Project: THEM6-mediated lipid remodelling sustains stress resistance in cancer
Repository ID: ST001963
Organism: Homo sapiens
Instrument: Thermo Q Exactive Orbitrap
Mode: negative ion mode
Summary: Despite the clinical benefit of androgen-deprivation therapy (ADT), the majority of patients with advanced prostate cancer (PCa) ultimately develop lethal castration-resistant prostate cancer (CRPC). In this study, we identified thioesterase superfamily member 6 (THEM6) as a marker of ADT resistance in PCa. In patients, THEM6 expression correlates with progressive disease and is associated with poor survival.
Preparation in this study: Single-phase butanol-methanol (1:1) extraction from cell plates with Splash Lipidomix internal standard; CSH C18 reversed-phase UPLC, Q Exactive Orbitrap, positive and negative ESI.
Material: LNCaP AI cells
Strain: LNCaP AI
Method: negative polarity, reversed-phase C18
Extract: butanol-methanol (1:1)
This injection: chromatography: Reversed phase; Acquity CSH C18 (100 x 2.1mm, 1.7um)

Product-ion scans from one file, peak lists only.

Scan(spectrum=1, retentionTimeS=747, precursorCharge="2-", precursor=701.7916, mz=[96.9696, 176.9359, 194.9466, 216.9294, 602.7550, 620.7674, 664.7160, 718.7497, 816.7221, 1376.3602], height=[84, 70, 100, 14, 14, 18, 21, 69, 19, 14])

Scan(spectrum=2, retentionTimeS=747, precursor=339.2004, mz=[78.9587, 98.9737, 302.8696, 327.8102, 339.2002], height=[3, 3, 4, 3, 100])

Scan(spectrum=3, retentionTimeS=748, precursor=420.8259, mz=[73.8836, 78.9587, 80.9650, 306.2227, 400.9808, 402.8168], height=[18, 25, 100, 28, 24, 28])

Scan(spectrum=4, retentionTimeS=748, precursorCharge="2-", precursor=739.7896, mz=[103.3547, 137.9303, 176.9359, 194.9469, 200.1405, 216.9282, 351.6717, 598.7916, 696.7679, 1212.7572], height=[11, 11, 66, 100, 11, 15, 12, 46, 65, 15])

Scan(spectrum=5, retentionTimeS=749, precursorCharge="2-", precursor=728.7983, mz=[176.9355, 194.9469, 318.8768, 336.8886, 434.8647, 478.8283, 576.8046, 674.7842, 784.6302, 842.2867], height=[21, 45, 16, 100, 62, 15, 54, 18, 13, 11])

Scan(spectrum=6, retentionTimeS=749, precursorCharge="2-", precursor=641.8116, mz=[96.9697, 176.9356, 194.9468, 216.9284, 526.7463, 544.7562, 562.7692, 580.7765, 598.7895, 696.7680], height=[100, 48, 97, 16, 13, 17, 29, 49, 64, 45])

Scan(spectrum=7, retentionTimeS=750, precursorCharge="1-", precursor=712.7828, mz=[78.9588, 79.9226, 96.9696, 98.9823, 176.9361, 194.9470, 385.0286, 538.3589, 641.4399], height=[18, 11, 100, 15, 51, 60, 14, 15, 15])

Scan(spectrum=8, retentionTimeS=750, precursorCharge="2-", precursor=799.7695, mz=[176.9363, 194.9467, 323.6103, 455.9982, 682.7288, 700.7290, 718.7432, 816.7277, 1146.4797, 1307.3763], height=[75, 94, 18, 18, 22, 27, 85, 100, 23, 22])

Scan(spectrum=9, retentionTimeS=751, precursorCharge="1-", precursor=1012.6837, mz=[73.0476, 96.9696, 176.0712, 271.7491, 412.0744, 718.7568], height=[26, 100, 29, 28, 31, 41])

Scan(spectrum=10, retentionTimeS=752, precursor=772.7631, mz=[96.9697, 176.9364, 194.9469, 300.8654, 324.8994, 325.9159, 424.7950, 442.8080, 460.8189, 478.8306], height=[74, 26, 47, 13, 13, 13, 75, 100, 88, 80])

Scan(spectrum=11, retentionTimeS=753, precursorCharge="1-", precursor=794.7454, mz=[96.9696, 176.9359, 198.9172, 241.0998, 307.3761, 464.7909, 526.7443, 544.7549, 580.7761, 598.7843], height=[84, 39, 26, 23, 21, 43, 94, 100, 37, 30])

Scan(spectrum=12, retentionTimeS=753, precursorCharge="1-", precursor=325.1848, mz=[50.0308, 183.0115, 204.8524, 281.2279, 325.1848], height=[1, 2, 1, 1, 100])

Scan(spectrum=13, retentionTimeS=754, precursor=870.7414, mz=[92.1150, 96.9697, 151.1053, 189.1245, 194.9469, 442.8082, 460.8196, 478.8268, 576.8043, 848.8847], height=[19, 80, 17, 17, 28, 79, 100, 89, 80, 20])

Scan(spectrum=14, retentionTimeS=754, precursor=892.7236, mz=[96.9696, 194.9477, 360.9833, 526.7467, 544.7568, 562.7685, 580.7851, 598.7866, 698.4594, 774.6588], height=[41, 20, 20, 29, 100, 21, 21, 86, 25, 21])

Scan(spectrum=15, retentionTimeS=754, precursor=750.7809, mz=[96.9699, 176.9356, 194.9467, 216.9288, 300.8658, 318.8748, 402.8135, 420.8257, 438.8359, 456.8466], height=[37, 23, 46, 27, 7, 7, 20, 61, 39, 100])

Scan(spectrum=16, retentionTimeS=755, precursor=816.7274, mz=[59.0440, 61.9088, 96.9698, 126.1245, 135.0052, 176.9361, 307.1230, 584.7460, 602.7578, 779.0635], height=[54, 39, 68, 54, 50, 61, 57, 64, 100, 61])

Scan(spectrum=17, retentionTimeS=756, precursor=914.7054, mz=[73.0905, 96.9695, 188.9445, 208.2368, 216.9274, 242.9785, 262.0716, 566.7383, 584.7495, 620.7746], height=[58, 96, 47, 44, 77, 44, 41, 96, 100, 60])

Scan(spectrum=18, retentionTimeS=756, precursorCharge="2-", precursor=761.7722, mz=[176.9361, 194.9468, 216.9289, 661.4258, 686.6851, 735.7405, 740.7245, 838.7072, 1104.0854, 1401.2367], height=[82, 100, 19, 18, 19, 18, 25, 56, 18, 18])

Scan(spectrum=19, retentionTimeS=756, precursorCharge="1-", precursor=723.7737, mz=[78.9584, 96.9698, 176.9366, 194.9471, 237.9636, 337.2065, 522.0908], height=[26, 100, 36, 80, 16, 20, 20])

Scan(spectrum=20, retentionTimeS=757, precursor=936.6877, mz=[96.9697, 176.9371, 370.2663, 742.7026], height=[100, 56, 59, 72])

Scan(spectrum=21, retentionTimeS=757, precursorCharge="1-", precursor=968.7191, mz=[96.9696, 176.9357, 194.9465, 230.9800, 360.4039, 442.8042, 460.8139, 478.8275, 522.7732, 576.8066], height=[91, 30, 92, 19, 20, 25, 36, 29, 24, 100])

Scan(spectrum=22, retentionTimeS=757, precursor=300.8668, mz=[939.7139, 1270.2516, 1344.1403, 1408.7887, 1663.6852, 2177.1072, 2234.6624, 2904.3640, 3541.9783, 5010.3853], height=[62, 78, 73, 93, 71, 85, 84, 100, 93, 96])

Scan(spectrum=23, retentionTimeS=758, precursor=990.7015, mz=[99.0427, 544.7562, 598.7899, 696.7768, 709.6035, 800.1360], height=[17, 35, 100, 25, 20, 18])

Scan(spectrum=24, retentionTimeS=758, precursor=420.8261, mz=[56.9544, 78.9585, 79.0479, 80.9651, 87.9141, 317.7135], height=[33, 45, 37, 100, 40, 42])

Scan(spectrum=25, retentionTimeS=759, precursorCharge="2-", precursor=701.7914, mz=[96.9697, 176.9360, 194.9471, 316.5163, 566.7324, 584.7477, 602.7663, 664.7152, 718.7498, 816.7271], height=[57, 52, 100, 11, 10, 12, 13, 11, 60, 28])

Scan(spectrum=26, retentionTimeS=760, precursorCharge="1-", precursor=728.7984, mz=[58.9857, 96.9696, 194.9476, 216.9296, 292.3518, 318.8755, 336.8876, 604.9624, 690.3762, 698.4495], height=[15, 24, 59, 17, 14, 26, 100, 16, 17, 17])

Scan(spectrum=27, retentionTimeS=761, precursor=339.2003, mz=[55.0670, 59.0640, 96.9693, 139.9155, 241.2820, 307.2711, 310.3666, 339.2003], height=[2, 2, 3, 3, 3, 3, 3, 100])

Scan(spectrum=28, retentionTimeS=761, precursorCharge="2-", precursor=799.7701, mz=[176.9354, 194.9463, 222.7727, 288.0439, 349.1425, 459.3914, 700.7382, 718.7494, 816.7234, 1075.4261], height=[59, 100, 16, 15, 15, 18, 26, 67, 33, 22])

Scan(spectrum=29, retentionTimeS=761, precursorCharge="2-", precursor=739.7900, mz=[176.9364, 194.9465, 216.9282, 339.7424, 544.7549, 580.7772, 598.7889, 696.7670, 824.9054, 1308.9875], height=[16, 100, 15, 12, 13, 19, 44, 59, 13, 12])

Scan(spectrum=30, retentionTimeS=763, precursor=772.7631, mz=[96.9696, 176.9364, 194.9465, 216.9294, 424.7979, 438.8332, 442.8070, 460.8197, 478.8290, 522.7731], height=[47, 33, 30, 15, 55, 10, 100, 82, 73, 16])
